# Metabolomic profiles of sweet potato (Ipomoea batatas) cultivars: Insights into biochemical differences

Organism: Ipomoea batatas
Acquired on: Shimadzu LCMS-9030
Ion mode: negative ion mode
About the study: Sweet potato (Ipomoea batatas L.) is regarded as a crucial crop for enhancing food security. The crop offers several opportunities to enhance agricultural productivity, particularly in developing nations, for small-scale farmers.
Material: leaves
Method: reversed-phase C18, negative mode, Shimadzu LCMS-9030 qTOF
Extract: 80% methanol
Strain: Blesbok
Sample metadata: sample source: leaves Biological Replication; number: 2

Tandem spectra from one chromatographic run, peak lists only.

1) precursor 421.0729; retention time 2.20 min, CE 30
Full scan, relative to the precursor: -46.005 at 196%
strong (>30%): 179.0351 201.0175
medium (5-30%): 363.3510

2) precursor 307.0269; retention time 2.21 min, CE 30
strong (>30%): 259.0284

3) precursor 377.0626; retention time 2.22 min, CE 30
strong (>30%): 135.0452 177.0200 179.0308

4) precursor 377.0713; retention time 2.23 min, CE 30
strong (>30%): 135.0445 177.0211 179.0341

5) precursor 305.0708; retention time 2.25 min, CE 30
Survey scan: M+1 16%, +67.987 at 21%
strong (>30%): 140.0505 163.1125

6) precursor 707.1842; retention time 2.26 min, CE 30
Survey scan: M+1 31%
strong (>30%): 191.0542

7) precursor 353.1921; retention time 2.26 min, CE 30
strong (>30%): 135.0447 173.0454 179.0340 191.0558
medium (5-30%): 127.0401 134.0378 137.0243 161.0240
weak (<5%): 111.0443 133.0303

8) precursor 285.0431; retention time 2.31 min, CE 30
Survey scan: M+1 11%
strong (>30%): 119.0496
medium (5-30%): 120.9959

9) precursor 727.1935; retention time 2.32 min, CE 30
strong (>30%): 175.0251 199.0253

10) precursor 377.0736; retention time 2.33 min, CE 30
strong (>30%): 135.0457 139.1390

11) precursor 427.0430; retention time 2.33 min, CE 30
strong (>30%): 207.0518 391.0663

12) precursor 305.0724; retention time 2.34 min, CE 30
strong (>30%): 140.0493 163.1106

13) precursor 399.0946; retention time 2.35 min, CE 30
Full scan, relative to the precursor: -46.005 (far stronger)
strong (>30%): 135.0451

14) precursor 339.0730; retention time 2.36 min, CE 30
strong (>30%): 177.0206

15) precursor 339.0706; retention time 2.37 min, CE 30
strong (>30%): 177.0189

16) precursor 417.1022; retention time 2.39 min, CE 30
strong (>30%): 152.0103

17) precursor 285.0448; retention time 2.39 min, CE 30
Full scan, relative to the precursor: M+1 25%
strong (>30%): 119.0497
medium (5-30%): 120.9960

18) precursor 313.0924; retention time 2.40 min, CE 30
strong (>30%): 151.0403

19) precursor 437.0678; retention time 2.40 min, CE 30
strong (>30%): 201.0169 391.0636
medium (5-30%): 207.0535

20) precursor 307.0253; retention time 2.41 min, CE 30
strong (>30%): 119.0484

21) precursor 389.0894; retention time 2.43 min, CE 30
strong (>30%): 286.8331

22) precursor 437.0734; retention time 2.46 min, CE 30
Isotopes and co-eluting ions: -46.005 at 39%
strong (>30%): 179.0349 201.0157 391.0633
medium (5-30%): 113.8615

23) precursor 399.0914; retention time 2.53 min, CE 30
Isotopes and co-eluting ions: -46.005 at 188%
strong (>30%): 111.3792 135.0441 363.2660

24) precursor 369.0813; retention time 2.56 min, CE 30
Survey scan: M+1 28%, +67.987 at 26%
strong (>30%): 207.0514

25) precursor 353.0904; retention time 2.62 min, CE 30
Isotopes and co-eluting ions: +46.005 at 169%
strong (>30%): 135.0453

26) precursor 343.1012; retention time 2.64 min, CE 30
strong (>30%): 137.0606 181.0497

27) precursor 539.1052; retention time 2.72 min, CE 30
strong (>30%): 241.0014

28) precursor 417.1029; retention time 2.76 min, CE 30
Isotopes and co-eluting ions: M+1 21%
strong (>30%): 152.0105

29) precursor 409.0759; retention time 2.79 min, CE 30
strong (>30%): 201.0177

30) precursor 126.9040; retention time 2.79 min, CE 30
strong (>30%): 126.9051

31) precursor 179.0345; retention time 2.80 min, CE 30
strong (>30%): 135.0439

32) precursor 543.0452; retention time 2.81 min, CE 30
strong (>30%): 343.0472

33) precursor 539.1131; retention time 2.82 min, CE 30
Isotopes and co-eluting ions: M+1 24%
strong (>30%): 241.0005 539.1095

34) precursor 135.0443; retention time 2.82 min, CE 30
strong (>30%): 135.0446

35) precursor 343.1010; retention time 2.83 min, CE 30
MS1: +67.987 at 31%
strong (>30%): 137.0605 181.0506

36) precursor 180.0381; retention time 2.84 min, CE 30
strong (>30%): 135.0408 136.0482

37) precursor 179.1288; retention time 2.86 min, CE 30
strong (>30%): 134.0369 135.0447
medium (5-30%): 106.0415 107.0496 108.0212 117.0338
weak (<5%): 109.0290 133.0289 135.1163

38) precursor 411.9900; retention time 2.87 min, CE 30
strong (>30%): 323.0021 324.0092 411.9917

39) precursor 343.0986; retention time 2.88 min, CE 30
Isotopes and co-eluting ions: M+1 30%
strong (>30%): 137.0602 181.0494

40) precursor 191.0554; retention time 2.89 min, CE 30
strong (>30%): 186.5124

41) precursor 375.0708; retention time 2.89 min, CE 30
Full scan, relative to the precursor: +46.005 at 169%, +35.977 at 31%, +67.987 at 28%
strong (>30%): 134.0381

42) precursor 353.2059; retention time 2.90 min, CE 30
strong (>30%): 191.0559
medium (5-30%): 135.0445 173.0456
weak (<5%): 127.0396 161.0241 179.0343 191.1435

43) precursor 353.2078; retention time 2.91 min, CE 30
strong (>30%): 191.0561
medium (5-30%): 135.0451 173.0449
weak (<5%): 127.0397 161.0235 179.0355 191.1347

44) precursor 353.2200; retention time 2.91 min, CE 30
strong (>30%): 191.0558
medium (5-30%): 135.0448 173.0457
weak (<5%): 127.0392 179.0350

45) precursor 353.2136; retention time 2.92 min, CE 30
strong (>30%): 191.0560
medium (5-30%): 135.0448 173.0456
weak (<5%): 127.0401 179.0352 191.1373

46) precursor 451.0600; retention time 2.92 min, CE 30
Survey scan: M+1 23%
strong (>30%): 191.0558

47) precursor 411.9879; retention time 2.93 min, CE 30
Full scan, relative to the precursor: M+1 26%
strong (>30%): 323.0013 324.0092
medium (5-30%): 204.9581 295.0021 366.9940 367.9996 411.9855

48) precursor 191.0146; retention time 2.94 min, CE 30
strong (>30%): 109.0289

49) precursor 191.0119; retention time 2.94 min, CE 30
strong (>30%): 108.0218 109.0293

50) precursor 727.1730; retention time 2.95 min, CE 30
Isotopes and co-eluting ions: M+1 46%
strong (>30%): 191.0554 353.0877
medium (5-30%): 375.0671

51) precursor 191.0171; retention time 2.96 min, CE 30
strong (>30%): 108.0215 109.0300 111.0077

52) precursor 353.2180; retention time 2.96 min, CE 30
strong (>30%): 191.0559
medium (5-30%): 135.0445 173.0452
weak (<5%): 127.0398 161.0240 179.0355 191.1521

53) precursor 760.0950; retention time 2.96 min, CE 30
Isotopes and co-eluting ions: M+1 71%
strong (>30%): 406.0001 407.0091 408.0154 598.0644 760.0970

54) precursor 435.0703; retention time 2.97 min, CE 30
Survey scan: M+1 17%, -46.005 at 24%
strong (>30%): 191.0559

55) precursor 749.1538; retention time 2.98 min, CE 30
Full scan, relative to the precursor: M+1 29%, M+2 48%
strong (>30%): 375.0695
weak (<5%): 205.3236 504.5244

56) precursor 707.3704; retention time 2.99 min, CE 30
strong (>30%): 191.0558 353.0878
medium (5-30%): 173.0452 179.0346
weak (<5%): 191.1489

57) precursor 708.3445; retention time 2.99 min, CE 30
strong (>30%): 191.0559 354.0914
medium (5-30%): 173.0449 174.0487 179.0349 192.0594 353.0878
weak (<5%): 135.0442 161.0254 180.0382 191.1333

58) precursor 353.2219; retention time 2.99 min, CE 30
strong (>30%): 191.0559
medium (5-30%): 135.0448 173.0455
weak (<5%): 127.0394 161.0238 179.0347

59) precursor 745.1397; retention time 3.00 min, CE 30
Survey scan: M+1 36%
strong (>30%): 391.0439
medium (5-30%): 191.0559 745.1315

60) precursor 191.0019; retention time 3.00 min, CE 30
strong (>30%): 108.0214 109.0297

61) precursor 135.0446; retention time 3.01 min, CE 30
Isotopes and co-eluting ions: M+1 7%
strong (>30%): 134.0378

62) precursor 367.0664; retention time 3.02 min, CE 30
strong (>30%): 279.0843 323.0732
medium (5-30%): 149.0236 191.0581

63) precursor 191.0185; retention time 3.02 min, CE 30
strong (>30%): 108.0210 109.0283 111.0087
